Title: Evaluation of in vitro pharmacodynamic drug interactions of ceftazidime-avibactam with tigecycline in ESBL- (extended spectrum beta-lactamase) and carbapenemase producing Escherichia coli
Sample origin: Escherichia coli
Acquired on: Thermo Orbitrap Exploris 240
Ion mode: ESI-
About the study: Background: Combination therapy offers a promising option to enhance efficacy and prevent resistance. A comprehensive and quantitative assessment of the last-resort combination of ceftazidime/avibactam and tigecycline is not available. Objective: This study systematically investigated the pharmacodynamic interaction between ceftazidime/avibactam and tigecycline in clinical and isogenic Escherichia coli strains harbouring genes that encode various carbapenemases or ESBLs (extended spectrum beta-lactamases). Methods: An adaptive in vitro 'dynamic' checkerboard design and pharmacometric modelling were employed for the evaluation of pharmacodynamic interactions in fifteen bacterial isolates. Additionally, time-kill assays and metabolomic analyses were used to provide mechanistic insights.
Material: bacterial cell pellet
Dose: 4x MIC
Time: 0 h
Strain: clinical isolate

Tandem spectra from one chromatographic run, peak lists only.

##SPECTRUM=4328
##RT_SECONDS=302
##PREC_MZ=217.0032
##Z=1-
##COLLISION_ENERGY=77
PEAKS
217.0045[7]
209.7719[3]
174.9925[25]
59.0139[100]
57.9011[4]

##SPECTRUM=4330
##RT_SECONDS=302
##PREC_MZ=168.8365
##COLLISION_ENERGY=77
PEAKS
168.8365[55]
152.0619[100]
108.0725[19]
72.0092[63]

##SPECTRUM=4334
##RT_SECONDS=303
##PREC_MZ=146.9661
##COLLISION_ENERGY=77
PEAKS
61.9885[100]
45.9935[5]

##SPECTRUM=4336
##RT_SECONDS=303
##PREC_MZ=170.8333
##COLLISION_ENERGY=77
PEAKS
170.8342[59]
154.0690[100]
153.0661[13]
97.0756[10]
73.0128[30]
72.0094[18]

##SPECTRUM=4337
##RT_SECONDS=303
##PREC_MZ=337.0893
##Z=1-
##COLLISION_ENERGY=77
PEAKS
319.4932[38]
76.3952[30]
70.3814[30]
61.9886[100]

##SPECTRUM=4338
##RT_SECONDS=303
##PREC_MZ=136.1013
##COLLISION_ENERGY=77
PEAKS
136.1011[100]
92.4055[6]
62.3785[5]
44.4144[6]
40.7889[5]

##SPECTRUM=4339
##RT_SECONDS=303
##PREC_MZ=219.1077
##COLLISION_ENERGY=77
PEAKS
137.1048[100]
104.7407[5]
88.0860[6]
72.4586[5]
59.0139[8]
56.2459[5]

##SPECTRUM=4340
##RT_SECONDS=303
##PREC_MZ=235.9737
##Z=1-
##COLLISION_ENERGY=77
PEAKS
192.5564[12]
115.5131[11]
112.8842[11]
65.4955[11]
59.0139[100]
50.6606[13]
50.4049[11]

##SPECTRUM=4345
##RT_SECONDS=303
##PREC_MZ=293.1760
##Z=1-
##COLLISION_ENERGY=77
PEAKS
236.1057[56]
221.1817[4]
221.1549[100]
220.1472[50]
192.1162[8]
173.1498[4]
127.0764[4]
71.0138[5]

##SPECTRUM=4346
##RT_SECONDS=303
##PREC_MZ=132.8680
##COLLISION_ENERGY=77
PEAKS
132.8680[100]
99.6961[2]
99.0430[2]
75.7938[2]
64.6635[2]
53.7163[2]

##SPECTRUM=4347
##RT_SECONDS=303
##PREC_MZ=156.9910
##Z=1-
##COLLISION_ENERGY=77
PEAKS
146.5316[8]
146.5170[11]
141.2620[8]
124.3644[8]
68.8371[9]
61.5862[8]
59.0139[100]
42.0954[8]
40.7178[9]

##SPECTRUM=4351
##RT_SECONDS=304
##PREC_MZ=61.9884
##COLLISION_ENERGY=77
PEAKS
61.9885[100]
45.9935[7]

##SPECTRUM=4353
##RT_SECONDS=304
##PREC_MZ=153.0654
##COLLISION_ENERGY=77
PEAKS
153.0665[77]
151.5403[39]
109.0757[100]
107.8369[45]
91.1318[35]
79.3718[35]
70.3109[34]
57.6615[36]
56.7424[34]
48.2718[38]
47.1014[33]
45.7100[35]
43.5464[33]

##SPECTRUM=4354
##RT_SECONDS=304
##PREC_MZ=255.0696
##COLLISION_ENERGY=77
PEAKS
229.7185[5]
183.1380[6]
158.7598[5]
152.5851[5]
93.2907[6]
74.2633[5]
61.9885[100]

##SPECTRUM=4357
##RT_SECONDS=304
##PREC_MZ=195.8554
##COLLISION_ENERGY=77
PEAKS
122.3059[7]
105.8305[6]
100.5188[7]
98.6305[7]
82.0448[7]
76.9570[6]
61.9885[100]
50.3416[6]

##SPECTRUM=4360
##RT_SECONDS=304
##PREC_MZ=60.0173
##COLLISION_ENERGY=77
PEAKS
60.0173[100]

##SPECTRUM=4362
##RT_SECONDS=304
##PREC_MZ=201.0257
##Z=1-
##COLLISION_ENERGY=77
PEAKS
201.0261[8]
157.0359[6]
61.9885[2]
59.0139[100]

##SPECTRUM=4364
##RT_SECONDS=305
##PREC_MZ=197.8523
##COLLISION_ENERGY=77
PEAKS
160.8733[5]
159.0430[6]
141.1777[5]
61.9885[100]

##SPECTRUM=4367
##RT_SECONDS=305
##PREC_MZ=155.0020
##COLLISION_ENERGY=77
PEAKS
53.5812[91]
51.3834[88]
44.7986[87]
43.4451[100]

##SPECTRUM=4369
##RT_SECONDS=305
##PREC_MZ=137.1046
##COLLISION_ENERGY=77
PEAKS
137.1047[100]
90.0958[1]
46.0016[1]

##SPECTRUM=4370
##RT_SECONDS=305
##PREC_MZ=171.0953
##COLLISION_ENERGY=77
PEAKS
171.0960[64]
164.0544[18]
154.0692[100]
121.9041[19]
73.0126[44]

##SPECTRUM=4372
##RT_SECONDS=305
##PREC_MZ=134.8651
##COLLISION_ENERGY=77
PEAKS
134.8656[100]
94.9263[3]
40.9978[2]
40.9956[2]

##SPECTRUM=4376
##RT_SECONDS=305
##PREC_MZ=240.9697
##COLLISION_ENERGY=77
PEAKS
92.6156[17]
70.7687[19]
59.0139[100]

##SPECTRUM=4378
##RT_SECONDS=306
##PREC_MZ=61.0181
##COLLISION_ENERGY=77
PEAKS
61.0181[100]

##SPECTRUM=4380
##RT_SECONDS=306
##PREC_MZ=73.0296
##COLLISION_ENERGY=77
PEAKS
73.0296[100]
44.8371[3]

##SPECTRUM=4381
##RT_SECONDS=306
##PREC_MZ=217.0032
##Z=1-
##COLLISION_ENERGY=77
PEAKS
217.0032[9]
195.2483[3]
174.9931[34]
59.0139[100]

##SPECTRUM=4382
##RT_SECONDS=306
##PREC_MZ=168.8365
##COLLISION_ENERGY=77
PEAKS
168.8362[100]
152.0625[73]
72.0091[36]

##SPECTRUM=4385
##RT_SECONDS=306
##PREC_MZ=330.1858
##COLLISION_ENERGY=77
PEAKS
170.0925[100]
168.9827[13]
166.0197[13]
153.0654[40]
137.1050[57]
51.9185[13]

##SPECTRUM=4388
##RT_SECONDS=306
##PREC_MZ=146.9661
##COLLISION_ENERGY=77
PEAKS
61.9885[100]
45.9935[4]

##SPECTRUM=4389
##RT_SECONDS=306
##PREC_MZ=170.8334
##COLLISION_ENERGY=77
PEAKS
170.8338[100]
154.0691[50]
113.0340[12]
77.0826[10]
73.0127[20]

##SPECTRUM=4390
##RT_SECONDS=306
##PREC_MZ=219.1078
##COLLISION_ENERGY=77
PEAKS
214.9202[3]
137.1049[100]
109.1363[4]
106.9044[3]
59.0139[4]

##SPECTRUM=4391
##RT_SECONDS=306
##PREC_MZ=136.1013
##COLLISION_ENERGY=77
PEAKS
136.1013[100]
116.9248[3]
71.8395[3]
47.6830[3]
44.2919[3]

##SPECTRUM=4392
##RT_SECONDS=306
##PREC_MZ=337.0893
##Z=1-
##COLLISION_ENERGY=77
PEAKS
305.4449[49]
270.5602[54]
252.6841[37]
164.9843[36]
161.3563[39]
113.2793[41]
72.7833[36]
61.9885[100]
56.4392[47]
55.5403[38]

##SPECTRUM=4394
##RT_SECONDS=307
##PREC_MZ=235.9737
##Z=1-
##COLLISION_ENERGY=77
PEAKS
139.1159[9]
63.6909[10]
59.0139[100]

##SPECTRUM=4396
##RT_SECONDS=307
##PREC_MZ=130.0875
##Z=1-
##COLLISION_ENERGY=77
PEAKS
130.0876[100]
84.0819[1]

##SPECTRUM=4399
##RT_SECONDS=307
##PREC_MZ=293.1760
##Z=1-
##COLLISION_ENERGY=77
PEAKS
236.1054[57]
221.1549[100]
220.1473[54]
202.1105[3]
193.1606[4]
192.1164[7]
102.0014[3]
71.0139[6]

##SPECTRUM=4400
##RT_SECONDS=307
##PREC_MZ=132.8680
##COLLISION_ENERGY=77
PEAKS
132.8681[100]
118.7536[2]
106.9755[3]
75.7096[3]

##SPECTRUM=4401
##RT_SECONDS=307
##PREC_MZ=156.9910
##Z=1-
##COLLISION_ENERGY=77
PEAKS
125.6451[12]
82.5456[10]
69.2470[9]
59.0140[100]
55.1370[10]
45.3025[10]

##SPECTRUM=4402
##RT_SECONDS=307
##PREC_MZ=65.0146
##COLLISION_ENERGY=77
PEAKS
65.0146[100]
53.2954[4]

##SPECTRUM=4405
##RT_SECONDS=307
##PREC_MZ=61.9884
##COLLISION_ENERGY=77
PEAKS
61.9885[100]
45.9935[6]
